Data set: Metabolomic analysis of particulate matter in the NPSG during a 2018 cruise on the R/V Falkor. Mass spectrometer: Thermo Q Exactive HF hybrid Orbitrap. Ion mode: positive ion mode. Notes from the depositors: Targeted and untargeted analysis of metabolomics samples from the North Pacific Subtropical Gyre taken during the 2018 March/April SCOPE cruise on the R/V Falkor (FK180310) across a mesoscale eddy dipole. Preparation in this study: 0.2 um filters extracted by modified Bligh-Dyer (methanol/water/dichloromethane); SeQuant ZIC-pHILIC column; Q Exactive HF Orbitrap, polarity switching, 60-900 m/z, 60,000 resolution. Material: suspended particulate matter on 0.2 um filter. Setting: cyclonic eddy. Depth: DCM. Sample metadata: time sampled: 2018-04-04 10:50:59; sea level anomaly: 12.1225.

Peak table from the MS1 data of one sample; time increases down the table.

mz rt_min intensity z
315.180 10.84 5.6e4 -
137.060 10.84 4.4e4 -
422.239 10.84 3.7e4 -
165.064 10.86 1.2e5 -
332.207 10.86 8.6e4 -
310.186 10.86 5.8e4 -
107.050 10.86 4.3e4 -
183.138 10.88 5.5e4 -
152.036 10.88 4.4e4 -
378.249 10.89 3.5e4 -
274.165 10.91 1.2e5 -
179.143 10.91 4.7e4 -
329.196 10.91 4.1e4 -
173.117 10.91 3.8e4 -
62.982 10.92 2.8e5 -
302.160 10.92 7.2e4 -
273.133 10.92 7.1e4 -
275.149 10.92 5.4e4 -
285.133 10.92 4.7e4 -
149.133 10.92 4.6e4 -
308.207 10.92 4.5e4 -
376.197 10.92 4.2e4 -
91.055 10.94 2.2e5 -
125.096 10.94 1.8e5 -
392.228 10.94 1.3e5 -
182.045 10.94 9.4e4 -
240.998 10.94 8.4e4 -
280.176 10.94 5.7e4 -
360.238 10.94 5.4e4 -
397.973 10.94 5.2e4 -
332.170 10.94 5.0e4 -
304.212 10.94 4.9e4 -
222.149 10.94 4.8e4 -
153.102 10.94 4.7e4 -
335.189 10.94 4.6e4 -
183.113 10.94 4.5e4 -
191.107 10.94 4.3e4 -
264.181 10.94 4.1e4 -
372.190 10.95 2.4e5 -
262.165 10.95 1.8e5 -
362.217 10.95 1.4e5 -
233.915 10.95 1.4e5 -
229.143 10.95 1.1e5 -
413.987 10.95 8.2e4 -
346.222 10.95 7.8e4 -
394.244 10.95 7.0e4 -
135.117 10.95 6.9e4 -
368.228 10.95 6.3e4 -
151.148 10.95 5.5e4 -
228.159 10.95 5.4e4 -
337.205 10.95 5.0e4 -
185.026 10.95 4.6e4 -
346.186 10.95 4.3e4 -
123.117 10.97 1.6e5 -
167.067 10.97 1.4e5 -
418.243 10.97 5.3e4 -
216.123 10.97 4.9e4 -
247.166 10.97 4.6e4 -
327.180 10.97 4.4e4 -
184.097 10.97 4.4e4 -
140.067 10.97 4.3e4 -
259.008 10.97 4.2e4 -
272.186 10.97 4.1e4 -
410.239 10.97 4.0e4 -
143.154 10.98 6.2e4 -
245.139 10.98 5.4e4 -
159.117 10.98 4.2e4 -
139.087 10.98 3.8e4 -
207.102 10.98 3.8e4 -
184.105 10.98 3.4e4 -
101.060 11.00 2.0e5 -
418.160 11.00 1.8e5 -
377.146 11.00 6.0e4 -
98.097 11.01 6.2e4 -
157.074 11.01 4.0e4 -
143.055 11.01 3.8e4 -
104.107 11.01 3.7e4 -
138.028 11.04 1.1e5 -
328.978 11.04 4.8e4 -
464.993 11.04 3.9e4 -
260.186 11.04 3.6e4 -
432.259 11.04 3.4e4 -
88.040 11.07 6.7e4 -
152.047 11.09 5.4e4 -
84.081 11.09 4.4e4 -
134.045 11.10 1.1e5 -
225.123 11.10 5.6e4 -
143.070 11.10 4.9e4 -
175.083 11.10 3.8e4 -
308.207 11.10 3.6e4 -
222.149 11.12 4.3e4 -
60.058 11.13 8.4e4 -
244.191 11.13 4.3e4 -
269.175 11.15 6.9e4 -
253.180 11.15 4.9e4 -
329.158 11.15 4.4e4 -
378.249 11.15 4.2e4 -
167.143 11.15 3.9e4 -
318.155 11.15 3.9e4 -
198.113 11.15 3.8e4 -
